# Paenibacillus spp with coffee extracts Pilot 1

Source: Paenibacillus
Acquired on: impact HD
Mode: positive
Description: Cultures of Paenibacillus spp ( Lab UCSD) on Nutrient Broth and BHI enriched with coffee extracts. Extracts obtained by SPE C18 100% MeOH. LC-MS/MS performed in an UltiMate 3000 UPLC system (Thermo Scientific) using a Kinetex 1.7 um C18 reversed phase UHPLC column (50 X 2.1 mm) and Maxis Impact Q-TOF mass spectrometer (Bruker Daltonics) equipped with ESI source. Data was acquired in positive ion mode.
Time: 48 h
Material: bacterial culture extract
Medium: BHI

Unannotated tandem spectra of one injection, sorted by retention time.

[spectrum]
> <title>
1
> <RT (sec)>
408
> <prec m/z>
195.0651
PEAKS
82.018; 2%
83.024; 8%
109.008; 2%
110.039; 20%
123.012; 17%
138.037; 100%
151.072; 3%
195.066; 18%

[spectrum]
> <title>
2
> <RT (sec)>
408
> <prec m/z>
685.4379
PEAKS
120.934; 1%
163.984; 3%
183.124; 1%
186.973; 1%
214.947; 1%
243.113; 1%
421.127; 1%
519.257; 2%
523.466; 1%
545.446; 1%
683.417; 1%
685.438; 100%

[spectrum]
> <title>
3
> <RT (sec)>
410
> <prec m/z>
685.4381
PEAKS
64.936; 1%
163.985; 1%
172.956; 1%
176.992; 1%
214.946; 1%
228.966; 2%
230.092; 1%
243.115; 1%
519.254; 2%
520.257; 1%
523.466; 1%
524.470; 1%
545.444; 1%
643.443; 1%
682.342; 1%
683.369; 1%
685.438; 100%

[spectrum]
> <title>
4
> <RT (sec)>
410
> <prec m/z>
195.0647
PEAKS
83.023; 4%
98.026; 4%
109.006; 4%
110.039; 23%
123.012; 14%
124.082; 3%
138.037; 100%
139.041; 3%
154.047; 6%
195.065; 25%

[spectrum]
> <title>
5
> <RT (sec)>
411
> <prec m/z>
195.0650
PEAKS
81.006; 6%
83.024; 11%
98.024; 3%
109.007; 6%
110.038; 33%
123.011; 13%
135.059; 4%
138.037; 100%
139.042; 6%
154.046; 3%
178.097; 5%
195.064; 33%

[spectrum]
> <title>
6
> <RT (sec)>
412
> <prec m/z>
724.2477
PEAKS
172.954; 3%
176.042; 3%
200.927; 3%
214.946; 2%
228.964; 4%
254.966; 3%
357.891; 2%
380.241; 3%
435.949; 3%
496.328; 3%
525.341; 4%
551.500; 2%
583.394; 2%
607.383; 3%
612.412; 3%
641.423; 3%
663.451; 3%
670.466; 2%
670.956; 2%
685.438; 100%
686.444; 39%
687.434; 6%
699.983; 3%
720.984; 3%
721.113; 2%
721.501; 2%
722.475; 2%
724.246; 88%

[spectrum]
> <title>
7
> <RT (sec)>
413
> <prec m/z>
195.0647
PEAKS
83.023; 8%
98.027; 4%
110.039; 21%
123.012; 15%
138.037; 100%
139.038; 4%
152.072; 3%
195.065; 25%

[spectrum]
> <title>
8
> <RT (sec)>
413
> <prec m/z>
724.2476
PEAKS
90.939; 2%
186.971; 4%
214.946; 3%
228.965; 4%
254.967; 3%
380.240; 2%
409.258; 4%
438.279; 5%
487.331; 3%
494.001; 3%
496.325; 4%
496.825; 2%
519.253; 4%
520.270; 2%
525.352; 3%
551.493; 3%
612.409; 2%
641.932; 2%
670.468; 2%
685.438; 100%
686.443; 51%
687.438; 9%
720.976; 3%
721.399; 2%
721.477; 2%
722.475; 2%
724.248; 88%

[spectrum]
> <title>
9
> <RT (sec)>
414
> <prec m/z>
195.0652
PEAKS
69.005; 3%
110.038; 32%
111.042; 4%
123.013; 17%
138.037; 100%
139.041; 5%
154.045; 5%
178.100; 3%
195.065; 27%

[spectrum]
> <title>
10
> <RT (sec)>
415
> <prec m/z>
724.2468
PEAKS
172.953; 3%
175.109; 2%
254.966; 2%
380.237; 2%
389.246; 3%
409.255; 3%
435.274; 3%
438.275; 2%
454.961; 3%
467.802; 2%
496.322; 2%
519.257; 3%
525.849; 2%
532.022; 2%
554.359; 3%
554.876; 2%
583.397; 3%
583.890; 2%
641.443; 3%
655.233; 2%
663.455; 2%
685.439; 72%
686.441; 31%
687.440; 6%
721.367; 3%
721.488; 4%
721.558; 2%
724.247; 100%

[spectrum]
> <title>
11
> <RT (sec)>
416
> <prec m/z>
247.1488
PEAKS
83.023; 4%
104.956; 4%
107.029; 9%
124.056; 100%
125.059; 13%
148.058; 20%
165.088; 11%

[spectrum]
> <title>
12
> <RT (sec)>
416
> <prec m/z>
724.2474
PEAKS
186.101; 3%
200.930; 2%
214.947; 3%
228.962; 5%
281.125; 2%
380.239; 2%
409.762; 2%
415.927; 2%
438.275; 2%
447.287; 2%
454.962; 2%
467.300; 2%
467.805; 3%
493.315; 2%
493.658; 2%
519.249; 4%
525.356; 4%
551.328; 2%
554.375; 3%
583.413; 2%
609.748; 2%
612.415; 3%
685.438; 75%
686.438; 29%
687.442; 7%
703.453; 2%
721.492; 3%
724.248; 100%

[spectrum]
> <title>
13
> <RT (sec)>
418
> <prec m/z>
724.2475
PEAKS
157.094; 2%
172.955; 2%
186.966; 2%
214.947; 4%
228.965; 4%
240.947; 2%
254.967; 2%
358.220; 2%
380.740; 2%
415.930; 2%
438.282; 2%
454.963; 2%
467.301; 2%
493.324; 2%
496.321; 2%
519.256; 3%
525.346; 2%
525.852; 3%
551.496; 3%
554.365; 4%
641.432; 3%
670.481; 2%
685.435; 82%
686.441; 32%
687.447; 9%
721.048; 2%
722.468; 2%
724.246; 100%

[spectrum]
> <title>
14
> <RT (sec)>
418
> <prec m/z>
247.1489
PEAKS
86.059; 3%
107.027; 7%
124.056; 100%
125.059; 8%
148.059; 16%
162.968; 3%
165.088; 14%
189.092; 3%

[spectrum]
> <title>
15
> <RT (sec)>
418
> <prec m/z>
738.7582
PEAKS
104.960; 2%
157.097; 3%
172.955; 3%
176.041; 3%
198.950; 2%
214.945; 3%
240.947; 4%
254.969; 3%
380.241; 2%
438.281; 4%
447.284; 2%
467.801; 3%
512.667; 2%
519.262; 7%
520.262; 6%
583.389; 4%
723.994; 28%
724.248; 44%
724.498; 38%
724.752; 21%
725.001; 7%
725.250; 3%
735.253; 6%
735.502; 11%
735.761; 6%
736.014; 3%
736.489; 3%
738.759; 100%

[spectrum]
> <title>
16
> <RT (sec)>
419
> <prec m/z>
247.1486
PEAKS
83.025; 7%
86.059; 4%
107.027; 14%
120.050; 3%
124.056; 100%
125.059; 4%
148.059; 32%
165.087; 7%
166.983; 4%
184.866; 4%

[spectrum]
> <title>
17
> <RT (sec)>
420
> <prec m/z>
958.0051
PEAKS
228.961; 6%
254.964; 6%
409.768; 5%
467.302; 6%
554.381; 9%
612.415; 11%
612.913; 6%
670.464; 5%
958.003; 100%

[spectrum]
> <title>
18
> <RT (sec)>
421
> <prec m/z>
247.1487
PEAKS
80.911; 4%
107.027; 10%
124.056; 100%
125.058; 7%
148.059; 18%
149.062; 3%
165.087; 12%

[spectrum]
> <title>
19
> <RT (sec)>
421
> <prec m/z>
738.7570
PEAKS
186.099; 3%
186.969; 2%
188.946; 2%
214.948; 4%
228.962; 4%
254.965; 2%
380.239; 3%
438.275; 3%
467.304; 2%
512.670; 3%
519.256; 5%
700.471; 2%
723.996; 19%
724.247; 37%
724.500; 33%
724.744; 13%
724.995; 10%
725.073; 2%
729.508; 2%
735.010; 4%
735.250; 7%
735.503; 5%
735.700; 3%
735.754; 9%
735.988; 2%
736.285; 3%
736.488; 3%
738.758; 100%

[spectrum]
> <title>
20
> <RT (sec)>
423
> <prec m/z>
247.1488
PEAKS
83.023; 5%
107.026; 11%
124.056; 100%
125.058; 6%
148.060; 25%
149.061; 4%
165.087; 8%

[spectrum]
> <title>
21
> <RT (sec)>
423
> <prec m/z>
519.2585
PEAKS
90.942; 3%
104.960; 5%
123.087; 4%
184.866; 6%
186.974; 3%
298.328; 2%
444.374; 4%
445.381; 2%
446.393; 2%
517.367; 3%
517.458; 2%
519.258; 100%

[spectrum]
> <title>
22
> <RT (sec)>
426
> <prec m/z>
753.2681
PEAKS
88.077; 11%
198.953; 14%
214.947; 18%
254.964; 13%
519.256; 24%
685.437; 44%
686.441; 13%
687.445; 12%
724.002; 10%
724.237; 16%
724.499; 20%
724.745; 13%
724.988; 8%
735.249; 11%
738.251; 8%
738.508; 63%
738.756; 100%
739.008; 93%
739.263; 55%
739.510; 15%
749.507; 36%
749.765; 92%
750.015; 89%
750.267; 61%
750.517; 36%
750.769; 10%
750.904; 11%
753.269; 92%

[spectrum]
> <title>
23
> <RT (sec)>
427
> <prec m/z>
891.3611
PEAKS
158.935; 1%
184.866; 1%
228.966; 1%
229.133; 1%
254.965; 1%
263.122; 1%
268.981; 1%
415.134; 8%
416.129; 1%
499.198; 2%
753.480; 1%
754.468; 1%
878.100; 1%
888.603; 2%
888.853; 1%
889.100; 2%
889.342; 1%
889.603; 2%
891.360; 100%

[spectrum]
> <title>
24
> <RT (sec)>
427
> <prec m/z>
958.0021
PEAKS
355.150; 4%
364.946; 4%
380.933; 5%
438.279; 4%
467.304; 4%
496.323; 5%
525.343; 5%
554.372; 9%
583.901; 5%
641.425; 5%
700.486; 4%
848.352; 4%
891.363; 15%
893.361; 5%
933.500; 5%
958.001; 100%

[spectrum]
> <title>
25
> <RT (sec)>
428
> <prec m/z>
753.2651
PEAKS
88.075; 12%
198.955; 11%
214.950; 12%
228.960; 8%
467.303; 8%
489.228; 6%
519.260; 18%
587.551; 11%
685.433; 26%
686.445; 18%
723.998; 10%
724.236; 12%
724.498; 13%
738.250; 11%
738.502; 52%
738.758; 68%
739.011; 90%
739.255; 50%
739.513; 14%
739.750; 7%
749.514; 26%
749.766; 90%
750.015; 73%
750.260; 59%
750.516; 25%
750.762; 17%
751.514; 9%
753.269; 100%

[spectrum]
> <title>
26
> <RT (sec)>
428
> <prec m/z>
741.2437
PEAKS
723.997; 24%
724.097; 2%
724.247; 39%
724.497; 39%
724.748; 22%
724.999; 10%
725.252; 2%
737.508; 2%
738.004; 2%
738.257; 7%
738.507; 65%
738.757; 100%
739.008; 86%
739.259; 49%
739.509; 23%

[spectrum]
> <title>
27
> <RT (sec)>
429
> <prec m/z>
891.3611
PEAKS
383.224; 1%
415.135; 5%
416.141; 1%
417.142; 1%
499.195; 1%
753.463; 1%
870.581; 1%
888.595; 1%
889.106; 1%
889.368; 1%
891.359; 100%

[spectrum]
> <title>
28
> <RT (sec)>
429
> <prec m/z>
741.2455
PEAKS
194.979; 3%
497.328; 3%
519.249; 3%
520.264; 2%
723.993; 29%
724.247; 43%
724.496; 41%
724.748; 19%
724.997; 9%
725.251; 4%
725.497; 2%
737.996; 3%
738.259; 8%
738.507; 66%
738.757; 100%
738.870; 2%
739.008; 92%
739.260; 54%
739.454; 5%
739.510; 31%

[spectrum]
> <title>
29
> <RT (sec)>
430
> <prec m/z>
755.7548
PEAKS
198.953; 16%
214.947; 8%
583.395; 4%
583.879; 4%
588.306; 4%
685.433; 25%
686.438; 14%
723.999; 14%
724.245; 20%
724.495; 28%
724.743; 9%
725.007; 8%
735.506; 10%
738.007; 5%
738.508; 53%
738.755; 81%
739.008; 70%
739.254; 39%
739.507; 24%
739.759; 14%
740.003; 5%
752.766; 8%
753.019; 66%
753.268; 88%
753.470; 28%
753.519; 100%
753.768; 49%
754.022; 34%

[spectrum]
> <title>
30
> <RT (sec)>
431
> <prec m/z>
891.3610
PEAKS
158.939; 1%
172.954; 1%
186.972; 1%
240.948; 1%
383.214; 1%
415.135; 4%
416.138; 1%
499.196; 1%
500.200; 1%
753.471; 1%
808.554; 1%
834.317; 1%
888.610; 1%
888.864; 1%
891.361; 100%
